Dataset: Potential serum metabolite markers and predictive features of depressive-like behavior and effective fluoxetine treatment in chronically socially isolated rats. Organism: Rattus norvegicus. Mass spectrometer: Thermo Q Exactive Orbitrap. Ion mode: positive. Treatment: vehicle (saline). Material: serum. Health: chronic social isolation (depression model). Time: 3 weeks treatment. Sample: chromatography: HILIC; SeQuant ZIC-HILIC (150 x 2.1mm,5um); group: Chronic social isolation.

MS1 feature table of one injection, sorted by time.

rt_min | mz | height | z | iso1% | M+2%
21.90 | 384.346 | 1.7e4 | - | - | -
22.01 | 205.041 | 2.3e4 | - | - | -
22.01 | 140.082 | 2.1e4 | - | - | -
22.01 | 376.320 | 1.9e4 | - | - | -
22.07 | 130.159 | 5.7e5 | - | - | -
22.07 | 141.113 | 2.8e5 | - | - | -
22.07 | 388.341 | 3.9e4 | - | - | -
22.07 | 172.058 | 2.1e4 | - | - | -
22.07 | 406.328 | 2.0e4 | - | - | -
22.07 | 167.998 | 1.7e4 | - | - | -
22.07 | 286.237 | 1.7e4 | - | - | -
22.13 | 118.086 | 1.2e6 | - | - | -
22.13 | 125.015 | 4.7e5 | - | - | -
22.13 | 90.055 | 4.5e5 | - | - | -
22.13 | 174.135 | 3.9e5 | 1 | 6 | -
22.13 | 194.117 | 2.4e5 | - | - | -
22.13 | 393.296 | 1.0e5 | - | - | -
22.13 | 250.177 | 4.9e4 | - | - | -
22.13 | 107.967 | 4.3e4 | - | - | -
22.13 | 157.108 | 2.8e4 | - | - | -
22.13 | 225.196 | 2.2e4 | - | - | -
22.13 | 89.059 | 1.8e4 | - | - | -
22.13 | 189.080 | 1.8e4 | - | - | -
22.13 | 192.138 | 1.7e4 | - | - | -
22.18 | 252.078 | 2.2e4 | - | - | -
22.24 | 123.091 | 1.9e4 | - | - | -
22.29 | 196.126 | 2.8e4 | - | - | -
22.29 | 217.979 | 2.4e4 | - | - | -
22.29 | 132.531 | 2.1e4 | - | - | -
22.35 | 105.042 | 6.6e5 | - | - | -
22.35 | 199.001 | 6.1e5 | 1 | 7 | 42
22.35 | 226.011 | 3.4e5 | 1 | 7 | 39
22.35 | 182.022 | 6.0e4 | - | - | -
22.35 | 188.978 | 4.4e4 | - | - | -
22.35 | 185.007 | 3.3e4 | - | - | -
22.35 | 98.961 | 3.2e4 | - | - | -
22.35 | 157.974 | 2.8e4 | - | - | -
22.35 | 143.958 | 2.8e4 | - | - | -
22.35 | 142.991 | 1.8e4 | - | - | -
22.35 | 211.946 | 1.7e4 | - | - | -
22.40 | 139.988 | 9.7e5 | 1 | 5 | 38
22.40 | 184.985 | 7.4e5 | 1 | 6 | 36
22.40 | 181.014 | 5.7e5 | 1 | 7 | 40
22.40 | 320.217 | 9.8e4 | 1 | 15 | -
22.40 | 131.533 | 7.7e4 | - | - | -
22.40 | 111.020 | 5.4e4 | - | - | -
22.40 | 143.981 | 5.1e4 | - | - | -
22.40 | 140.995 | 4.3e4 | - | - | -
22.40 | 156.990 | 3.6e4 | - | - | -
22.40 | 202.994 | 3.5e4 | - | - | -
22.40 | 100.072 | 3.2e4 | - | - | -
22.40 | 184.017 | 3.1e4 | - | - | -
22.40 | 166.999 | 2.7e4 | - | - | -
22.40 | 230.004 | 1.7e4 | - | - | -
22.46 | 215.983 | 2.9e4 | - | - | -
22.46 | 238.081 | 1.8e4 | - | - | -
22.51 | 112.039 | 2.0e4 | - | - | -
22.51 | 200.237 | 1.8e4 | - | - | -
22.57 | 83.052 | 6.2e4 | - | - | -
22.62 | 81.047 | 2.8e4 | - | - | -
22.62 | 193.143 | 1.7e4 | - | - | -
22.68 | 190.071 | 1.7e4 | - | - | -
22.73 | 140.985 | 2.7e4 | - | - | -
22.79 | 61.029 | 1.9e5 | - | - | -
22.79 | 185.983 | 4.3e4 | - | - | -
22.79 | 199.999 | 2.5e4 | - | - | -
22.84 | 132.102 | 5.5e5 | - | - | -
22.84 | 90.055 | 4.3e5 | - | - | -
22.84 | 102.055 | 2.5e5 | - | - | -
22.84 | 189.073 | 6.1e4 | - | - | -
22.84 | 123.091 | 2.6e4 | - | - | -
22.84 | 234.927 | 2.5e4 | - | - | -
22.84 | 251.159 | 2.5e4 | - | - | -
22.84 | 348.919 | 1.8e4 | - | - | -
22.90 | 181.993 | 2.4e4 | - | - | -
22.90 | 130.533 | 2.3e4 | - | - | -
22.90 | 236.906 | 2.2e4 | - | - | -
22.90 | 139.996 | 2.1e4 | - | - | -
22.90 | 170.096 | 1.8e4 | - | - | -
23.01 | 141.958 | 2.9e5 | - | - | -
23.01 | 153.011 | 2.7e5 | - | - | -
23.01 | 110.020 | 2.7e5 | - | - | -
23.01 | 169.977 | 2.6e5 | - | - | -
23.01 | 157.006 | 1.9e5 | - | - | -
23.01 | 137.987 | 1.8e5 | - | - | -
23.01 | 152.995 | 1.7e5 | - | - | -
23.01 | 113.963 | 1.5e5 | - | - | -
23.01 | 111.984 | 7.7e4 | - | - | -
23.01 | 97.968 | 6.7e4 | - | - | -
23.01 | 182.993 | 4.0e4 | - | - | -
23.01 | 197.010 | 3.0e4 | - | - | -
23.01 | 223.961 | 2.1e4 | - | - | -
23.01 | 110.522 | 2.1e4 | - | - | -
23.01 | 96.960 | 2.0e4 | - | - | -
23.01 | 139.963 | 2.0e4 | - | - | -
23.01 | 109.022 | 2.0e4 | - | - | -
23.01 | 128.143 | 1.7e4 | - | - | -
23.06 | 95.060 | 1.6e6 | - | - | -
23.06 | 144.982 | 1.1e6 | - | - | -
23.06 | 118.086 | 1.0e6 | - | - | -
23.06 | 138.995 | 9.5e5 | 1 | 2 | -
23.06 | 224.011 | 9.0e5 | 1 | 6 | -
23.06 | 84.081 | 9.0e5 | - | - | -
23.06 | 196.016 | 5.6e5 | 1 | 5 | -
23.06 | 146.980 | 5.0e5 | - | - | -
23.06 | 84.057 | 4.0e5 | - | - | -
23.06 | 180.989 | 3.5e5 | - | - | -
23.06 | 180.022 | 3.4e5 | 1 | 3 | -
23.06 | 102.055 | 2.8e5 | - | - | -
23.06 | 114.091 | 2.7e5 | - | - | -
23.06 | 155.974 | 2.2e5 | - | - | -
23.06 | 195.005 | 2.1e5 | - | - | -
23.06 | 238.027 | 1.5e5 | - | - | -
23.06 | 201.991 | 1.4e5 | - | - | -
23.06 | 128.951 | 1.3e5 | - | - | -
23.06 | 328.915 | 1.0e5 | - | - | -
23.06 | 209.946 | 9.1e4 | - | - | -
23.06 | 213.982 | 7.9e4 | - | - | -
23.06 | 137.000 | 7.0e4 | - | - | -
23.06 | 183.985 | 6.9e4 | - | - | -
23.06 | 83.052 | 6.8e4 | - | - | -
23.06 | 342.930 | 5.9e4 | - | - | -
23.06 | 179.014 | 5.5e4 | - | - | -
23.06 | 172.956 | 5.5e4 | - | - | -
23.06 | 155.990 | 4.7e4 | - | - | -
23.06 | 331.914 | 4.5e4 | - | - | -
23.06 | 216.006 | 4.4e4 | - | - | -
23.06 | 83.040 | 4.3e4 | - | - | -
23.06 | 139.998 | 3.5e4 | - | - | -
23.06 | 194.021 | 3.2e4 | - | - | -
23.06 | 194.037 | 2.8e4 | - | - | -
23.06 | 287.888 | 2.8e4 | - | - | -
23.06 | 402.901 | 2.8e4 | - | - | -
23.06 | 318.886 | 2.7e4 | - | - | -
23.06 | 215.980 | 2.7e4 | - | - | -
23.06 | 312.942 | 2.6e4 | - | - | -
23.06 | 183.982 | 2.3e4 | - | - | -
23.06 | 243.017 | 2.3e4 | - | - | -
23.06 | 167.982 | 2.3e4 | - | - | -
23.06 | 372.940 | 2.3e4 | - | - | -
23.06 | 178.026 | 2.1e4 | - | - | -
23.06 | 198.032 | 2.0e4 | - | - | -
23.06 | 215.011 | 1.9e4 | - | - | -
23.06 | 96.057 | 1.9e4 | - | - | -
23.06 | 241.001 | 1.7e4 | - | - | -
23.06 | 89.506 | 1.7e4 | - | - | -
23.06 | 158.081 | 1.7e4 | - | - | -
23.06 | 174.953 | 1.7e4 | - | - | -
23.12 | 222.016 | 5.0e4 | - | - | -
23.12 | 129.958 | 3.5e4 | - | - | -
23.17 | 105.953 | 1.8e4 | - | - | -
23.22 | 75.092 | 2.7e5 | - | - | -
23.22 | 149.023 | 1.8e4 | - | - | -
23.28 | 81.047 | 3.0e4 | - | - | -
23.33 | 130.159 | 5.4e5 | - | - | -
23.33 | 115.054 | 2.0e4 | - | - | -
23.39 | 181.028 | 1.8e5 | - | - | -
23.39 | 220.934 | 1.7e4 | - | - | -
23.50 | 102.055 | 2.6e5 | - | - | -
23.50 | 134.063 | 2.0e4 | - | - | -
23.50 | 121.101 | 1.7e4 | - | - | -
23.55 | 84.057 | 3.9e5 | - | - | -
23.55 | 83.068 | 6.8e4 | - | - | -
23.61 | 60.045 | 2.7e5 | - | - | -
23.61 | 100.079 | 3.1e4 | - | - | -
23.61 | 259.089 | 1.9e4 | - | - | -
23.61 | 174.112 | 1.8e4 | - | - | -
23.66 | 118.086 | 1.2e6 | - | - | -
23.66 | 232.112 | 5.7e4 | - | - | -
23.66 | 238.082 | 2.1e4 | - | - | -
23.66 | 91.058 | 2.1e4 | - | - | -
23.66 | 195.087 | 1.8e4 | - | - | -
23.66 | 121.072 | 1.7e4 | - | - | -
23.66 | 376.320 | 1.7e4 | - | - | -
23.66 | 169.086 | 1.7e4 | - | - | -
23.66 | 286.237 | 1.7e4 | - | - | -
23.72 | 123.055 | 7.3e5 | - | - | -
23.72 | 132.102 | 5.4e5 | - | - | -
23.72 | 141.113 | 2.8e5 | - | - | -
23.72 | 135.003 | 1.2e5 | - | - | -
23.72 | 216.922 | 2.9e4 | - | - | -
23.72 | 270.977 | 2.5e4 | - | - | -
23.72 | 372.318 | 1.7e4 | - | - | -
23.77 | 114.091 | 2.8e5 | - | - | -
23.77 | 61.029 | 2.1e5 | - | - | -
23.77 | 152.100 | 2.1e4 | - | - | -
23.77 | 134.071 | 2.0e4 | - | - | -
23.77 | 127.086 | 2.0e4 | - | - | -
23.77 | 169.042 | 1.9e4 | - | - | -
23.77 | 149.071 | 1.8e4 | - | - | -
23.77 | 167.106 | 1.8e4 | - | - | -
23.83 | 140.082 | 1.7e4 | - | - | -
23.88 | 154.050 | 1.8e4 | - | - | -
23.94 | 187.126 | 1.8e4 | - | - | -
24.05 | 114.091 | 2.6e5 | - | - | -
24.05 | 132.987 | 2.2e4 | - | - | -
24.05 | 126.128 | 1.7e4 | - | - | -
24.10 | 104.107 | 1.7e6 | - | - | -
24.10 | 105.042 | 8.5e5 | - | - | -
24.10 | 64.016 | 8.5e5 | - | - | -
24.10 | 132.102 | 5.1e5 | - | - | -
24.10 | 84.057 | 4.1e5 | - | - | -
24.10 | 90.055 | 3.7e5 | - | - | -
24.10 | 190.979 | 1.5e5 | - | - | -
24.10 | 192.976 | 8.2e4 | - | - | -
24.10 | 158.964 | 6.0e4 | - | - | -
24.10 | 194.975 | 5.5e4 | - | - | -
24.10 | 208.990 | 1.8e4 | - | - | -
24.10 | 106.086 | 1.8e4 | - | - | -
24.10 | 216.084 | 1.7e4 | - | - | -
24.10 | 153.091 | 1.7e4 | - | - | -
24.16 | 204.995 | 3.7e4 | - | - | -
24.16 | 77.070 | 3.4e4 | - | - | -
24.16 | 206.991 | 2.3e4 | - | - | -
24.21 | 102.055 | 2.2e5 | 1 | 7 | -
24.33 | 83.070 | 6.6e4 | - | - | -
24.66 | 84.057 | 4.0e5 | - | - | -
24.66 | 141.113 | 2.3e5 | - | - | -
24.66 | 82.048 | 2.0e5 | - | - | -
24.66 | 199.180 | 5.8e4 | - | - | -
24.66 | 216.006 | 2.1e4 | - | - | -
24.66 | 238.081 | 1.9e4 | - | - | -
24.66 | 236.164 | 1.8e4 | - | - | -
24.66 | 202.107 | 1.8e4 | - | - | -
24.66 | 124.112 | 1.7e4 | - | - | -
24.71 | 64.016 | 7.7e5 | - | - | -
24.71 | 125.015 | 3.6e5 | - | - | -
24.71 | 90.055 | 3.4e5 | - | - | -
24.71 | 130.086 | 3.0e5 | - | - | -
24.71 | 60.056 | 2.8e5 | - | - | -
24.71 | 114.091 | 2.7e5 | - | - | -
24.71 | 60.045 | 2.7e5 | - | - | -
24.71 | 102.055 | 2.5e5 | - | - | -
24.71 | 134.060 | 1.9e4 | - | - | -
24.71 | 172.096 | 1.7e4 | - | - | -
24.71 | 165.925 | 1.7e4 | - | - | -
24.77 | 61.029 | 1.7e5 | - | - | -
24.77 | 83.081 | 3.8e4 | - | - | -
24.82 | 141.113 | 2.3e5 | - | - | -
24.82 | 83.039 | 3.8e4 | - | - | -
24.82 | 166.122 | 2.0e4 | - | - | -
24.82 | 101.061 | 1.9e4 | - | - | -
24.82 | 96.057 | 1.8e4 | - | - | -
24.82 | 133.086 | 1.7e4 | - | - | -
24.87 | 83.052 | 5.7e4 | - | - | -
24.93 | 196.004 | 9.4e4 | - | - | -
24.93 | 153.993 | 4.6e4 | - | - | -
24.98 | 84.057 | 4.2e5 | - | - | -
24.98 | 181.988 | 2.7e5 | - | - | -
24.98 | 122.096 | 9.6e4 | - | - | -
24.98 | 223.014 | 3.3e4 | - | - | -
24.98 | 153.102 | 2.1e4 | - | - | -
24.98 | 169.042 | 2.0e4 | - | - | -
24.98 | 179.025 | 2.0e4 | - | - | -
24.98 | 167.998 | 2.0e4 | - | - | -
24.98 | 109.521 | 1.9e4 | - | - | -
25.04 | 113.059 | 1.7e4 | - | - | -
25.09 | 125.015 | 4.5e5 | - | - | -
25.09 | 137.998 | 4.4e4 | - | - | -
25.09 | 141.010 | 1.7e4 | - | - | -
25.26 | 90.091 | 6.0e5 | - | - | -
25.26 | 83.040 | 3.7e4 | - | - | -
25.26 | 98.096 | 1.8e4 | - | - | -
25.32 | 130.159 | 6.3e5 | - | - | -
25.32 | 132.102 | 5.4e5 | - | - | -
25.32 | 60.056 | 2.6e5 | - | - | -
25.32 | 141.113 | 2.5e5 | - | - | -
25.32 | 112.039 | 1.7e4 | - | - | -
25.37 | 238.082 | 2.2e4 | - | - | -
25.37 | 172.133 | 2.1e4 | - | - | -
25.37 | 122.547 | 1.8e4 | - | - | -
25.43 | 210.112 | 1.7e4 | - | - | -
25.48 | 72.081 | 1.9e5 | - | - | -
25.48 | 165.112 | 1.8e4 | - | - | -
25.54 | 239.097 | 4.0e4 | - | - | -
25.59 | 84.057 | 4.8e5 | - | - | -
25.59 | 82.065 | 2.0e4 | - | - | -
25.59 | 243.941 | 1.8e4 | - | - | -
25.65 | 88.076 | 1.1e6 | - | - | -
25.65 | 118.086 | 1.0e6 | - | - | -
25.65 | 105.042 | 8.2e5 | - | - | -
25.65 | 64.016 | 8.0e5 | - | - | -
25.65 | 123.055 | 5.3e5 | - | - | -
25.65 | 60.056 | 2.9e5 | - | - | -
25.65 | 240.106 | 9.6e4 | - | - | -
25.65 | 197.128 | 1.8e4 | - | - | -
25.65 | 432.279 | 1.7e4 | - | - | -
25.70 | 90.091 | 5.8e5 | - | - | -
25.70 | 67.042 | 1.7e5 | - | - | -
25.70 | 81.042 | 4.0e4 | - | - | -
25.76 | 84.057 | 4.6e5 | - | - | -
25.76 | 116.070 | 4.4e5 | - | - | -
25.76 | 74.060 | 3.6e5 | - | - | -
25.76 | 83.052 | 8.8e4 | - | - | -
25.81 | 90.055 | 3.7e5 | - | - | -
25.81 | 83.081 | 4.4e4 | - | - | -
25.87 | 105.042 | 6.8e5 | - | - | -
25.98 | 69.045 | 8.9e4 | - | - | -
26.09 | 82.048 | 2.9e5 | - | - | -
26.15 | 123.085 | 1.7e6 | - | - | -
26.15 | 141.113 | 2.4e5 | - | - | -
26.15 | 226.089 | 1.7e4 | - | - | -
26.20 | 74.096 | 1.6e6 | - | - | -
26.20 | 64.016 | 8.4e5 | - | - | -
26.20 | 130.159 | 5.3e5 | - | - | -
26.20 | 125.015 | 3.6e5 | - | - | -
26.20 | 72.081 | 1.8e5 | - | - | -
26.20 | 83.068 | 9.2e4 | - | - | -
26.20 | 84.061 | 2.6e4 | - | - | -
26.20 | 147.983 | 2.3e4 | - | - | -
26.20 | 241.081 | 2.3e4 | - | - | -
26.20 | 191.154 | 2.0e4 | - | - | -
26.26 | 81.042 | 5.0e4 | - | - | -
26.32 | 74.060 | 2.8e5 | - | - | -
26.32 | 83.080 | 3.6e4 | - | - | -
26.37 | 83.068 | 6.5e4 | - | - | -
26.37 | 133.063 | 2.7e4 | - | - | -
26.37 | 140.010 | 1.9e4 | - | - | -
26.43 | 90.055 | 3.7e5 | - | - | -
26.43 | 88.039 | 3.2e5 | - | - | -
26.43 | 60.045 | 3.0e5 | - | - | -
26.43 | 130.086 | 2.9e5 | - | - | -
26.48 | 84.057 | 5.6e5 | - | - | -
26.54 | 105.042 | 5.9e5 | - | - | -
26.65 | 118.086 | 9.0e5 | - | - | -
26.65 | 84.081 | 5.6e5 | - | - | -
26.65 | 133.063 | 3.0e4 | - | - | -
26.65 | 96.057 | 2.7e4 | - | - | -
26.65 | 300.201 | 1.8e4 | - | - | -
26.71 | 123.055 | 4.2e5 | - | - | -
26.71 | 60.056 | 2.1e5 | - | - | -
26.71 | 67.042 | 2.0e5 | - | - | -
26.71 | 83.080 | 5.8e4 | - | - | -
26.71 | 344.227 | 1.7e4 | - | - | -
26.82 | 83.069 | 9.4e4 | - | - | -
26.88 | 123.085 | 1.1e6 | - | - | -
26.88 | 88.039 | 3.6e5 | - | - | -
26.88 | 130.159 | 3.5e5 | - | - | -
26.88 | 130.086 | 3.1e5 | - | - | -
26.88 | 74.060 | 2.1e5 | - | - | -
26.88 | 200.237 | 2.8e4 | - | - | -
26.88 | 192.944 | 2.4e4 | - | - | -
26.93 | 118.086 | 9.7e5 | - | - | -
26.93 | 83.063 | 4.5e5 | - | - | -
26.93 | 60.045 | 3.8e5 | - | - | -
26.93 | 67.042 | 2.0e5 | - | - | -
26.93 | 75.100 | 6.4e4 | - | - | -
26.93 | 105.953 | 1.9e4 | - | - | -
27.10 | 132.102 | 6.9e5 | - | - | -
27.10 | 105.042 | 5.7e5 | - | - | -
27.10 | 116.070 | 4.6e5 | - | - | -
27.10 | 82.048 | 3.1e5 | - | - | -
27.10 | 72.081 | 1.8e5 | - | - | -
27.10 | 106.052 | 4.7e4 | - | - | -
27.15 | 144.982 | 1.0e6 | - | - | -
27.15 | 165.925 | 3.1e4 | - | - | -
27.15 | 232.988 | 2.1e4 | - | - | -
27.26 | 141.113 | 1.6e5 | - | - | -
27.26 | 329.323 | 1.8e4 | - | - | -
27.32 | 66.034 | 1.2e5 | - | - | -
27.32 | 100.072 | 3.8e4 | - | - | -
27.38 | 83.080 | 6.2e4 | - | - | -
27.43 | 241.001 | 1.9e4 | - | - | -
27.49 | 74.096 | 9.0e5 | - | - | -
27.55 | 96.057 | 3.0e4 | - | - | -
27.55 | 92.037 | 2.7e4 | - | - | -
27.60 | 84.081 | 6.0e5 | - | - | -
27.60 | 130.086 | 3.6e5 | - | - | -
27.60 | 72.081 | 1.8e5 | 1 | 7 | -
27.66 | 118.086 | 9.4e5 | - | - | -
27.66 | 133.063 | 3.5e4 | - | - | -
27.66 | 83.011 | 1.9e4 | - | - | -
27.66 | 83.109 | 1.9e4 | - | - | -
27.71 | 60.045 | 7.5e5 | - | - | -
27.71 | 83.052 | 9.1e4 | - | - | -
27.77 | 82.053 | 4.4e4 | - | - | -
27.82 | 84.057 | 6.6e5 | - | - | -
27.82 | 83.080 | 7.0e4 | - | - | -
27.99 | 110.522 | 2.0e4 | - | - | -
28.05 | 118.086 | 1.1e6 | - | - | -
28.05 | 132.102 | 7.2e5 | - | - | -
28.05 | 116.070 | 6.0e5 | - | - | -
28.05 | 64.016 | 5.5e5 | - | - | -
28.05 | 130.086 | 4.5e5 | - | - | -
28.05 | 108.068 | 3.8e5 | - | - | -
28.05 | 123.055 | 3.8e5 | - | - | -
28.05 | 79.029 | 3.7e5 | 1 | 6 | -
28.05 | 67.042 | 2.5e5 | 1 | 6 | -
28.05 | 102.091 | 2.3e5 | 1 | 7 | -
28.05 | 83.068 | 1.4e5 | - | - | -
28.05 | 120.055 | 1.2e5 | - | - | -
28.05 | 87.100 | 2.6e4 | - | - | -
28.05 | 223.106 | 2.5e4 | - | - | -
28.05 | 191.962 | 2.4e4 | - | - | -
28.05 | 97.063 | 2.0e4 | - | - | -
28.05 | 228.268 | 1.8e4 | - | - | -
28.10 | 110.020 | 2.2e5 | - | - | -
28.10 | 199.975 | 2.5e4 | - | - | -
28.10 | 229.199 | 2.3e4 | - | - | -
28.10 | 83.110 | 1.9e4 | - | - | -
